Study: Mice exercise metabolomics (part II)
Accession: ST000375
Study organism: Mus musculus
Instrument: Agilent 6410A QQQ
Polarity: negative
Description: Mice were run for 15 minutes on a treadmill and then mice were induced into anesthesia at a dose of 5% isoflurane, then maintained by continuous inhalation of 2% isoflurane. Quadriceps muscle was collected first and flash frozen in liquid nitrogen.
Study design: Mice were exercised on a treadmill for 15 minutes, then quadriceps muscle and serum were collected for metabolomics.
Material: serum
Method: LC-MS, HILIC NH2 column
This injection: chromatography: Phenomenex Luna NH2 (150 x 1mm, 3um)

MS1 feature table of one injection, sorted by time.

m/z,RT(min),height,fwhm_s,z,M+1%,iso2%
353.151,15.57,7.5e2,4,-,-,-
234.926,15.59,1.8e3,7,-,-,-
445.286,15.59,1.5e3,13,-,-,-
270.940,15.59,7.7e2,25,-,-,-
287.917,15.60,1.6e3,37,-,-,-
352.863,15.60,7.4e2,48,-,-,-
447.280,15.62,1.5e3,196,-,-,-
250.987,15.62,9.3e2,25,-,-,-
459.307,15.64,8.7e2,19,-,-,-
185.088,15.64,8.7e2,17,-,-,-
379.194,15.65,1.4e3,9,-,-,-
343.249,15.65,9.6e2,9,-,-,-
317.160,15.67,1.2e3,11,-,-,-
327.255,15.69,1.2e3,6,-,-,-
361.174,15.69,1.1e3,24,-,-,-
363.173,15.69,1.1e3,5,-,-,-
487.281,15.69,7.4e2,17,-,-,-
318.150,15.69,7.2e2,21,-,-,-
231.089,15.70,1.7e3,6,-,-,-
201.115,15.70,1.3e3,5,-,-,-
359.166,15.70,1.2e3,8,-,-,-
127.079,15.70,1.1e3,17,-,-,-
389.180,15.70,7.9e2,13,-,-,-
310.907,15.72,1.8e3,29,-,-,-
243.127,15.72,1.4e3,7,-,-,-
297.172,15.72,9.3e2,10,-,-,-
121.034,15.72,9.0e2,28,-,-,-
199.173,15.72,8.8e2,19,-,-,-
319.143,15.74,1.8e3,8,-,-,-
303.133,15.74,1.1e3,8,-,-,-
393.181,15.74,8.1e2,12,-,-,-
330.990,15.74,7.8e2,14,-,-,-
267.077,15.75,1.3e3,18,-,-,-
301.209,15.75,1.0e3,7,-,-,-
416.275,15.75,1.0e3,14,-,-,-
180.999,15.75,8.9e2,12,-,-,-
247.122,15.77,1.4e3,7,-,-,-
303.127,15.77,1.2e3,10,-,-,-
133.005,15.77,9.8e2,8,-,-,-
337.163,15.77,9.7e2,10,-,-,-
